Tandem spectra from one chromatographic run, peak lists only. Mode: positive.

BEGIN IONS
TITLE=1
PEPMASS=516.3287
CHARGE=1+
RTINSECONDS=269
178.093 2
338.129 2
355.417 3
363.946 2
373.271 3
379.907 35
381.034 6
393.241 4
401.284 3
402.333 3
411.318 3
413.139 2
415.269 3
417.246 4
429.511 2
430.970 26
437.320 3
442.419 3
452.209 9
455.225 5
457.366 6
460.535 4
471.342 3
472.338 7
473.280 9
480.066 4
481.341 15
486.514 3
487.335 2
488.179 4
498.263 36
499.267 100
500.026 5
500.686 8
504.978 8
507.889 26
END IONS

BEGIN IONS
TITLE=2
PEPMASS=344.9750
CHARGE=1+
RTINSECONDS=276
108.044 71
112.099 6
118.086 4
186.044 3
207.134 4
229.128 4
239.080 6
243.006 3
253.062 2
258.029 14
268.977 33
270.956 9
287.005 2
294.992 5
302.016 4
302.088 3
310.039 28
311.024 3
313.214 2
317.089 5
328.049 100
END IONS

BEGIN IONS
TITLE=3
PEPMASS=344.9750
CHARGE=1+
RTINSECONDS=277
108.026 4
239.076 3
302.098 32
327.239 21
328.093 100
329.130 23
329.999 3
336.663 2
END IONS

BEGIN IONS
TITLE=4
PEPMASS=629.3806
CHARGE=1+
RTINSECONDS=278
444.311 13
460.327 5
462.332 65
463.404 6
531.366 3
575.434 4
585.509 2
593.407 14
594.239 5
608.050 2
610.756 6
611.433 100
612.386 12
620.544 13
END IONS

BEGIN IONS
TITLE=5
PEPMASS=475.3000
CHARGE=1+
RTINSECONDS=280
363.120 12
415.153 5
416.200 21
419.181 100
419.887 3
427.284 2
431.325 3
445.119 10
447.275 2
457.198 28
458.237 28
463.725 2
466.157 9
466.977 5
END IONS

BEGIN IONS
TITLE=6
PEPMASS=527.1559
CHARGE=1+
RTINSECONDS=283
365.077 100
366.142 7
406.714 2
482.565 2
483.348 3
497.185 2
505.041 2
508.366 8
509.307 30
510.302 8
517.928 12
519.024 5
END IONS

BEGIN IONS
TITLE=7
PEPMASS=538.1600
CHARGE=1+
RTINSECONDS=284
281.019 8
282.025 4
283.017 10
505.130 35
520.331 13
521.184 100
529.036 2
END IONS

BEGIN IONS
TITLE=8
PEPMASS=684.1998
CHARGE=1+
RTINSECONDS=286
91.057 4
149.044 21
167.055 8
190.144 3
221.083 26
222.787 3
223.060 5
225.042 24
239.094 13
244.988 3
281.051 10
283.221 3
285.008 19
299.060 14
316.217 3
322.820 3
324.987 3
328.234 3
341.016 49
355.068 46
359.026 100
376.965 3
400.983 9
418.995 8
421.500 3
429.085 24
431.138 3
549.151 3
629.162 3
END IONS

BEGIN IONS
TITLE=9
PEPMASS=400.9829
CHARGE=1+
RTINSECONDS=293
145.146 3
199.002 3
200.163 4
201.142 3
255.190 3
256.301 3
264.917 3
273.213 3
281.086 4
283.234 4
298.231 3
299.286 16
300.173 17
301.225 5
303.015 6
305.180 3
308.244 3
313.243 4
327.106 3
339.144 3
340.136 5
341.143 14
355.215 10
356.215 3
357.160 12
365.286 5
371.181 20
373.038 4
379.063 4
382.299 14
383.240 62
384.173 28
384.778 6
385.884 18
392.765 100
396.319 3
END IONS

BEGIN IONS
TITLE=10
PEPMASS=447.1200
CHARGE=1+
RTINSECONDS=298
174.923 3
343.044 3
396.906 2
417.192 6
429.119 22
430.245 15
431.088 100
437.907 5
439.087 3
END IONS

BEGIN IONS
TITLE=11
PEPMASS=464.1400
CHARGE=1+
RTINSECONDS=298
134.169 9
164.920 10
180.894 18
184.071 11
190.005 10
197.814 9
216.067 9
216.197 9
230.992 11
251.080 100
306.852 18
322.825 51
404.941 81
446.002 16
446.116 9
END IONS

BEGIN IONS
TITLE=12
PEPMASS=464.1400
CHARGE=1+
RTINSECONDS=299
134.960 2
171.168 4
250.291 2
251.105 16
261.112 4
285.117 4
304.959 4
328.129 3
330.215 3
332.088 7
357.318 2
376.101 9
378.896 2
385.995 2
389.210 3
394.054 2
399.285 3
402.099 5
403.944 9
410.198 3
415.027 3
418.211 3
420.038 8
422.267 3
427.085 3
428.223 9
429.263 21
434.292 13
446.118 94
447.115 100
447.748 4
449.023 2
453.197 13
453.925 7
455.023 21
455.780 8
END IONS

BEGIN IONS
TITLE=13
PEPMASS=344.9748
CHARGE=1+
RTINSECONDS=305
133.082 2
283.153 3
288.217 2
300.215 3
301.260 4
309.230 3
317.232 5
326.132 18
327.139 100
328.169 72
328.930 10
340.252 3
END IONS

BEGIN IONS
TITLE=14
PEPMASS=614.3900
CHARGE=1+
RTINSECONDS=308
428.318 4
429.313 9
446.326 52
447.308 100
447.959 5
595.418 7
596.396 29
END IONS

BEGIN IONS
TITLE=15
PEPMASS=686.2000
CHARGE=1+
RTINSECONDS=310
429.059 2
431.066 4
590.854 26
591.829 100
592.817 32
608.851 4
609.829 15
610.794 6
668.799 28
END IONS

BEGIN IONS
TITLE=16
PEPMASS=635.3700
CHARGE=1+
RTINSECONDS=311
189.973 36
492.113 3
502.982 8
506.816 5
513.385 100
514.346 21
521.017 75
521.964 97
522.670 4
538.997 5
539.988 8
540.954 47
541.963 15
546.936 4
549.965 7
559.056 6
564.858 4
573.217 4
574.724 54
575.722 21
576.960 3
591.157 14
592.702 23
593.875 78
594.833 72
599.082 4
600.127 7
605.179 6
611.838 16
612.866 20
616.995 37
618.085 89
619.004 31
619.788 3
625.852 9
626.851 7
END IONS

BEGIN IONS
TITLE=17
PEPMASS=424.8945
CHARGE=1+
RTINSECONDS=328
158.897 100
311.013 6
330.882 11
364.181 4
365.206 4
383.877 7
388.129 3
389.173 2
406.084 14
407.068 20
408.019 6
415.470 2
416.368 3
END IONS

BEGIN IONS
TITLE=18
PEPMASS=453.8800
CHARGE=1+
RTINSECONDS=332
359.864 11
412.881 2
435.281 10
436.794 100
437.958 4
444.463 2
445.509 3
END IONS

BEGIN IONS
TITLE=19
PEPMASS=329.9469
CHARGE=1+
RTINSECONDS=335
121.130 2
162.984 5
185.112 3
187.039 5
211.266 2
215.170 4
215.938 3
227.159 3
251.167 2
251.925 7
253.072 4
254.046 7
255.248 4
269.193 3
270.192 5
277.105 2
283.119 3
286.277 4
288.866 69
295.153 4
298.974 7
300.029 3
301.253 3
306.928 8
312.149 100
313.033 32
320.786 10
END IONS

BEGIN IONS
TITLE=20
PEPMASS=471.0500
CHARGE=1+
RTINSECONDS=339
134.974 5
136.954 11
144.958 14
148.953 6
162.969 7
164.985 6
174.969 58
178.964 6
180.980 5
183.010 5
186.969 12
192.979 29
204.979 12
211.005 33
222.990 70
237.020 19
241.000 83
242.995 5
244.949 5
253.015 10
265.016 14
267.030 18
279.030 17
295.025 9
296.034 17
297.041 12
301.013 21
307.026 7
321.041 4
325.036 16
336.982 100
337.036 15
339.051 14
355.046 27
357.062 44
411.209 6
END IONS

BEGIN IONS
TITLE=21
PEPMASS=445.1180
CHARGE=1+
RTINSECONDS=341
91.057 6
119.085 5
133.064 12
133.085 3
147.115 2
149.044 31
149.059 7
158.963 96
167.054 12
223.063 4
225.041 10
232.938 3
233.940 10
250.950 8
251.950 13
274.880 7
284.859 2
286.855 3
292.888 9
304.867 33
322.878 4
324.986 10
325.139 3
325.888 6
327.883 16
327.926 4
341.016 41
345.937 17
359.027 83
363.948 4
380.843 17
385.193 3
398.854 100
401.975 4
402.977 3
421.871 5
END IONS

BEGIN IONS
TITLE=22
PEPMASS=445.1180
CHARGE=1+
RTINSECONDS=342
158.913 8
331.005 2
341.067 4
350.909 5
403.850 16
404.888 3
421.889 3
427.197 10
428.302 8
429.074 100
436.060 2
436.876 8
END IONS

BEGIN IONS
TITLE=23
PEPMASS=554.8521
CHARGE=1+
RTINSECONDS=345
414.208 3
440.173 2
440.986 10
460.872 100
478.983 12
494.945 7
510.945 5
512.872 3
513.871 16
518.685 2
519.347 2
524.574 3
525.297 4
531.926 3
536.394 19
537.201 32
538.145 14
546.062 11
546.918 14
END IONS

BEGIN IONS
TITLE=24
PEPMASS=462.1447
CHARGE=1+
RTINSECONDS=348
348.075 5
367.867 22
368.980 6
385.933 3
401.651 2
402.959 6
416.028 3
420.859 22
427.189 8
438.920 4
440.249 3
444.047 34
445.033 100
445.965 5
452.915 6
453.743 4
END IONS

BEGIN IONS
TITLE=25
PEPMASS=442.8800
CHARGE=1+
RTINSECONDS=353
158.906 59
221.103 2
329.070 6
348.878 10
383.270 3
401.834 100
407.189 2
413.155 5
419.878 15
424.351 12
425.200 24
426.186 8
433.419 5
434.650 8
END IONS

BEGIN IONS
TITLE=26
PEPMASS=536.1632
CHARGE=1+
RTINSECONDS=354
149.044 40
167.055 14
221.084 9
223.062 8
225.043 3
239.094 6
281.050 62
299.060 100
324.887 2
326.965 3
341.017 7
344.975 24
359.027 14
395.856 6
415.034 36
418.873 3
520.914 5
END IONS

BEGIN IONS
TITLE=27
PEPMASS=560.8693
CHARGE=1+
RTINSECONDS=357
158.909 100
337.101 5
369.189 5
393.030 6
417.218 6
419.369 3
424.880 18
446.069 3
447.079 31
449.183 5
460.204 5
466.910 37
472.342 3
476.160 4
480.249 3
489.183 4
497.294 4
498.989 6
500.596 15
501.304 5
515.219 4
516.621 7
519.832 17
525.265 14
526.165 6
530.641 7
531.299 9
532.274 3
533.318 3
536.771 3
538.501 6
542.285 37
543.191 93
544.042 49
551.360 22
552.498 17
END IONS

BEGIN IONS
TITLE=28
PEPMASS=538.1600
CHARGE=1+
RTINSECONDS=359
149.044 65
150.044 10
151.040 16
167.054 19
221.083 11
223.065 7
266.887 6
281.050 51
282.050 23
283.047 56
284.898 10
299.060 88
300.061 39
301.057 100
328.960 7
343.012 8
344.974 14
345.974 13
346.972 32
359.025 8
360.028 6
360.874 17
361.022 23
378.885 74
396.894 21
397.855 8
415.032 7
416.034 11
417.032 61
460.949 34
472.871 21
478.960 14
491.843 7
520.022 11
521.915 23
522.911 13
END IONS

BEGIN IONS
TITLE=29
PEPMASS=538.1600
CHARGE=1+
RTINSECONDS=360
281.007 9
282.039 4
282.992 14
444.898 2
477.891 29
495.801 8
496.845 45
497.827 13
505.114 42
514.823 9
515.986 4
519.444 5
520.345 22
521.132 100
521.767 10
522.873 2
529.007 2
END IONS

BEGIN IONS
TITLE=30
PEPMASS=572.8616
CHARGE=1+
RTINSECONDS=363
334.176 6
357.040 7
384.309 12
397.094 6
421.982 6
423.009 7
436.887 9
443.451 6
455.041 6
459.046 40
478.958 41
487.401 7
501.137 10
511.230 6
512.407 7
513.054 11
514.341 8
519.355 8
527.244 7
528.485 10
529.310 38
530.578 9
531.914 42
537.312 21
538.330 9
540.036 7
542.276 9
543.253 21
545.265 11
549.752 9
551.052 10
554.562 96
555.348 100
556.202 65
563.713 44
564.832 12
END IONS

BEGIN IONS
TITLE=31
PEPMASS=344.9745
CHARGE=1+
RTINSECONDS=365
91.874 4
109.101 20
155.107 5
156.887 23
167.216 3
171.992 12
174.898 53
192.908 16
221.153 3
231.004 15
248.902 5
250.874 5
256.189 18
266.886 4
266.910 3
268.884 59
268.976 10
269.975 10
274.126 5
275.118 16
285.007 6
286.011 8
286.894 92
288.289 26
304.906 17
308.057 5
309.062 6
313.222 5
326.071 52
327.071 100
327.155 4
344.975 13
END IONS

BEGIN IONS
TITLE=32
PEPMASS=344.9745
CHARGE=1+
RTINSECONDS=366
231.053 3
248.959 2
250.792 15
269.139 3
275.198 2
283.244 2
284.090 2
285.180 5
288.233 4
301.241 7
304.043 3
309.167 3
313.331 3
317.172 5
322.819 3
326.257 18
327.105 100
328.154 21
329.004 21
END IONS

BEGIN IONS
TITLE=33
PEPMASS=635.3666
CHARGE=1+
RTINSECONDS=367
158.963 2
190.050 46
446.323 1
513.364 63
635.368 100
END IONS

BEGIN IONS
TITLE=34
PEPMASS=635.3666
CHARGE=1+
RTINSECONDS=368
190.012 33
513.381 100
514.414 26
521.052 11
521.984 6
541.022 2
574.980 4
592.994 3
593.947 7
594.901 12
612.126 4
613.043 4
617.240 14
618.153 23
618.997 4
END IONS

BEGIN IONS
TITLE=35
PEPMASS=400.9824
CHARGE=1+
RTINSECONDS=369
233.192 4
254.167 4
255.218 3
273.344 3
283.245 4
286.996 13
299.226 9
300.212 21
301.220 8
306.898 10
311.225 6
327.107 12
328.242 7
331.287 4
339.310 4
341.134 13
343.197 5
345.068 7
355.245 10
356.199 3
357.072 9
359.134 6
359.980 21
360.875 5
365.320 10
366.237 4
371.276 26
373.235 10
377.952 8
382.443 16
383.163 100
383.981 49
384.780 5
385.979 21
391.969 18
392.762 22
END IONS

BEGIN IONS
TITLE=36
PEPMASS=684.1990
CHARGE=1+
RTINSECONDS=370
91.057 7
130.001 3
147.163 3
149.044 20
167.055 9
189.963 3
221.083 31
223.063 5
225.042 26
228.949 3
239.093 14
260.232 3
262.222 3
263.912 3
281.049 14
285.008 20
294.110 4
299.060 16
341.016 52
342.902 7
344.814 3
355.068 49
359.027 100
360.915 7
373.235 3
400.981 6
418.990 7
420.858 6
429.086 27
435.405 3
438.872 11
538.694 4
622.291 3
END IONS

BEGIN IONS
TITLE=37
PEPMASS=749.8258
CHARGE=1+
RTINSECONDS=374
364.235 13
432.263 5
446.346 48
447.378 12
465.254 6
489.418 8
551.415 5
564.435 10
581.896 5
591.305 6
606.276 5
607.864 7
614.325 11
627.430 12
635.398 100
636.304 71
649.274 7
663.388 14
689.355 10
693.244 16
694.070 6
697.533 6
707.135 10
708.823 70
714.528 11
715.470 5
719.079 9
719.812 14
726.555 14
728.687 12
731.288 23
732.250 86
733.031 49
733.665 11
737.622 13
742.071 8
END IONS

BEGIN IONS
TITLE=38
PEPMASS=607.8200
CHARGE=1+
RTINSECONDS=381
493.158 3
494.092 9
513.768 4
514.972 3
517.288 2
550.138 3
566.983 4
572.099 3
573.327 7
577.412 3
578.371 3
589.400 12
590.737 100
591.446 22
592.662 2
598.822 4
END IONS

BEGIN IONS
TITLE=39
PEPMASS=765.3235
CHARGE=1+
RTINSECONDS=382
197.821 2
273.086 3
291.209 2
309.166 3
399.062 3
446.324 60
498.710 2
501.582 2
529.329 3
569.758 3
643.321 13
651.331 100
765.325 66
END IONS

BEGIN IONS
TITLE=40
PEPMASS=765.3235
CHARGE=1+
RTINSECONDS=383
446.376 29
447.252 2
629.167 3
643.330 7
651.339 100
652.443 13
704.906 2
705.618 8
747.251 12
748.113 10
748.922 5
765.329 4
END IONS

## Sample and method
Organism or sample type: Homo sapiens
Instrument: LTQ Orbitrap Velos
Preparation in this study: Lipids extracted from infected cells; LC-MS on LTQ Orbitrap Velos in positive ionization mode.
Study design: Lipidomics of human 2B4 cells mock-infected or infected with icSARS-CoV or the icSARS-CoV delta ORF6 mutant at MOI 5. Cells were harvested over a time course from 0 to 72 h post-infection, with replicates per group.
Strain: 2B4
Material: cells
Method: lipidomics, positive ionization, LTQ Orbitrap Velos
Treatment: icSARS-CoV delta ORF6 mutant infection
Dose: MOI 5
Time: 36 h post-infection
Title: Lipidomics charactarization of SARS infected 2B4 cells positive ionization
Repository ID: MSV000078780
